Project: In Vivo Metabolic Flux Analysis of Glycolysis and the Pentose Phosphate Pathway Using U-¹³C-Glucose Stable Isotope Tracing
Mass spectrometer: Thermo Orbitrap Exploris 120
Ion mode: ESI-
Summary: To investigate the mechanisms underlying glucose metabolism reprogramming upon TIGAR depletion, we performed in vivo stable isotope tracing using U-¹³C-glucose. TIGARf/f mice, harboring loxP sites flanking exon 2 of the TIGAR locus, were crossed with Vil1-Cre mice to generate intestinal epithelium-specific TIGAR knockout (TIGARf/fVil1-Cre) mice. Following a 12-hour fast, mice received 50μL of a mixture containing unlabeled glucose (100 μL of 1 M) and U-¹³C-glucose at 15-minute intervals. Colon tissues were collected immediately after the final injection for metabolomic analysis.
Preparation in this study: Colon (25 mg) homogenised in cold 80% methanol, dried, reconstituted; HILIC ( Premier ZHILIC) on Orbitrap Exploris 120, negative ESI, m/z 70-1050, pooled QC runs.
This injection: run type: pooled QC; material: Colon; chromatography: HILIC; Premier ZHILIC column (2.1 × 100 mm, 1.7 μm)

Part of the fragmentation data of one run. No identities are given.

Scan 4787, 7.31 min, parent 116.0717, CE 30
above 50% of base peak: 99.9258 116.0715

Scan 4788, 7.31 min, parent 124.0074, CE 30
above 50% of base peak: 124.0073 | 10-50%: 79.9574

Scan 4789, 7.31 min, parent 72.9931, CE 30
above 50% of base peak: 73.0296 | below 10%: 72.9933

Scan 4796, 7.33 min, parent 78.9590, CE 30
above 50% of base peak: 78.9591 | below 10%: 54.8111 59.6494 66.1858 67.3725

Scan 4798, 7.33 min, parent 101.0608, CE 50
above 50% of base peak: 101.0607 | 10-50%: 60.0871

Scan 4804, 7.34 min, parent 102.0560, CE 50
above 50% of base peak: 53.1797 54.1177 55.2261 60.6688 61.5397 61.9882 71.5560 84.3524

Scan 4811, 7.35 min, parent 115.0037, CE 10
above 50% of base peak: 71.0139 | 10-50%: 115.0037

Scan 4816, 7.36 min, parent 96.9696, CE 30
above 50% of base peak: 78.9592 96.9699 | below 10%: 52.1991 54.5009 70.7936

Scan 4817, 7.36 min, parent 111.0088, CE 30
above 50% of base peak: 67.0191 111.0091 | 10-50%: 68.0253 83.0139 99.9887

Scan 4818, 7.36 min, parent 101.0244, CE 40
above 50% of base peak: 55.0193

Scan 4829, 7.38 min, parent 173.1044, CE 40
above 50% of base peak: 154.9476 | below 10%: 76.9702

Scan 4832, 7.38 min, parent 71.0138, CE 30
above 50% of base peak: 71.0138 | 10-50%: 64.7062

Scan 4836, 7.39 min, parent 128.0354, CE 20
above 50% of base peak: 128.0354 | below 10%: 63.2720 71.7435 97.3976

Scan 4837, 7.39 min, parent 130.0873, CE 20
above 50% of base peak: 130.0874 | below 10%: 74.8685

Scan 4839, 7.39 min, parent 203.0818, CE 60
above 50% of base peak: 59.0139 | 10-50%: 201.0714 | below 10%: 60.0174 61.0182 99.9259 118.1251

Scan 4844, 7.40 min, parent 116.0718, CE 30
above 50% of base peak: 99.9259 116.0718

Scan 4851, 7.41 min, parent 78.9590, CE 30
above 50% of base peak: 78.9189 78.9591 | below 10%: 79.0179

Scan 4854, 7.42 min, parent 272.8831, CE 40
above 50% of base peak: 116.9286 | 10-50%: 201.0714 202.0788 203.0869 272.8835 | below 10%: 78.9593 236.8632 254.8734

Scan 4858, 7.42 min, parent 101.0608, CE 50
above 50% of base peak: 101.0609 | below 10%: 85.0046

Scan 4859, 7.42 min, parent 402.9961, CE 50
above 50% of base peak: 202.0788 203.0873 | 10-50%: 201.0718 | below 10%: 78.9594 112.9295 158.9260 180.1096 208.9284

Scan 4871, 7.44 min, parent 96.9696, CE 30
above 50% of base peak: 78.9591 96.9698 | below 10%: 66.9138 73.9011

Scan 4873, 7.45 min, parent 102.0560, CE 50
above 50% of base peak: 77.3069 102.0570

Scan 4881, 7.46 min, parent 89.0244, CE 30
above 50% of base peak: 89.0245 | below 10%: 63.6122

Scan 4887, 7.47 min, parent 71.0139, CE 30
above 50% of base peak: 71.0140 | 10-50%: 71.0100

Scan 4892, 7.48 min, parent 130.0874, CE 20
above 50% of base peak: 130.0874 | below 10%: 62.3941 90.5588 96.6557

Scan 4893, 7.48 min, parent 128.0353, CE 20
above 50% of base peak: 128.0355 | below 10%: 65.1541 99.0287

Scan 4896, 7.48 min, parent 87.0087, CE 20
above 50% of base peak: 87.0088 | below 10%: 73.9373

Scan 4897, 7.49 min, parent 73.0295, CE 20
above 50% of base peak: 70.1734

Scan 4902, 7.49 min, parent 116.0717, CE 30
above 50% of base peak: 99.9258 116.0717

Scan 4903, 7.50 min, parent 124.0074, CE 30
above 50% of base peak: 124.0073 | 10-50%: 79.9574

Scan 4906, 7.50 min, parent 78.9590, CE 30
above 50% of base peak: 78.9590 | below 10%: 56.3855 60.6491 64.3926

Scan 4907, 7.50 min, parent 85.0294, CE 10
above 50% of base peak: 85.0295 | below 10%: 57.9935

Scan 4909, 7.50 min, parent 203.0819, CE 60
above 50% of base peak: 59.0139 | 10-50%: 201.0712 | below 10%: 142.9586 172.8466

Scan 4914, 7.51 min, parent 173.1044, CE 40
above 50% of base peak: 154.9476 | below 10%: 76.9703

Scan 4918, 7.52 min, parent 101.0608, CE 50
above 50% of base peak: 101.0608 | 10-50%: 58.0476

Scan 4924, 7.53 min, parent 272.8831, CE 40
above 50% of base peak: 116.9287 | 10-50%: 201.0714 202.0788 203.0870 272.8839 | below 10%: 236.8625 254.8731

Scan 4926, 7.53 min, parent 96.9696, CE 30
above 50% of base peak: 78.9590 96.9698

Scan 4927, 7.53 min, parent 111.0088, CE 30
above 50% of base peak: 111.0092 | 10-50%: 55.0189 67.0196 71.9494 83.0136

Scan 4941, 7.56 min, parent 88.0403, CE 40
above 50% of base peak: 88.0404 | below 10%: 50.5204

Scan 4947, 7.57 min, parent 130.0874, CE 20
above 50% of base peak: 130.0874 | below 10%: 76.9462 87.9909

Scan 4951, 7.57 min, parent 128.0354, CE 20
above 50% of base peak: 128.0354 | below 10%: 62.1889 86.8372

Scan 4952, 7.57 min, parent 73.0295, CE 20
above 50% of base peak: 57.6289 61.2204

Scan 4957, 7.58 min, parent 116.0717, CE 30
above 50% of base peak: 99.9259 116.0718

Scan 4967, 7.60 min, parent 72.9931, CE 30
above 50% of base peak: 72.9932 | 10-50%: 63.6506

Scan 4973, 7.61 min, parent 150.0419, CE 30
above 50% of base peak: 133.0154 150.0425 | 10-50%: 60.8960

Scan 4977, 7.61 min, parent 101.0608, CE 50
above 50% of base peak: 101.0607 | 10-50%: 52.1827 92.4547 93.1036 94.2426

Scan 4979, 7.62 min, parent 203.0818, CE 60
above 50% of base peak: 59.0139 | 10-50%: 201.0713 | below 10%: 61.0183

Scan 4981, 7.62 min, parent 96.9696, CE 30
above 50% of base peak: 78.9591 96.9698

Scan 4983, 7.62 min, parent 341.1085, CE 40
above 50% of base peak: 202.0788 203.0868 | 10-50%: 201.0714 | below 10%: 78.9591

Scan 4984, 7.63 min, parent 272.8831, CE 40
above 50% of base peak: 116.9287 | 10-50%: 201.0715 202.0788 203.0870 272.8836 | below 10%: 236.8638 254.8730

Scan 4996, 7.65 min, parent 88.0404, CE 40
above 50% of base peak: 88.0405 | below 10%: 58.7284 68.2493 86.3549

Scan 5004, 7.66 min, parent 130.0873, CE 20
above 50% of base peak: 130.0875 | below 10%: 60.0837 68.0553

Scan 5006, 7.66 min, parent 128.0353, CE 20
above 50% of base peak: 128.0355 | below 10%: 50.1155 102.5287 119.2374 122.0991

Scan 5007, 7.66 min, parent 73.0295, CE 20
above 50% of base peak: 54.3836

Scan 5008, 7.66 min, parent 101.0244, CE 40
above 50% of base peak: 63.0739

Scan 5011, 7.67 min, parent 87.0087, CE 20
above 50% of base peak: 87.0088 | 10-50%: 73.4907

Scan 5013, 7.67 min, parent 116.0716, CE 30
above 50% of base peak: 99.9259 116.0717 | below 10%: 65.9054

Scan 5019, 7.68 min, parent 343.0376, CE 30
above 50% of base peak: 202.0788 203.0874 | 10-50%: 201.0260 201.0718 | below 10%: 59.0140 123.9196 202.0282

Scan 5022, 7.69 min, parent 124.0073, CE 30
above 50% of base peak: 124.0074 | 10-50%: 79.9576

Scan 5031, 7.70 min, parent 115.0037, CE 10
above 50% of base peak: 71.0139 115.0041
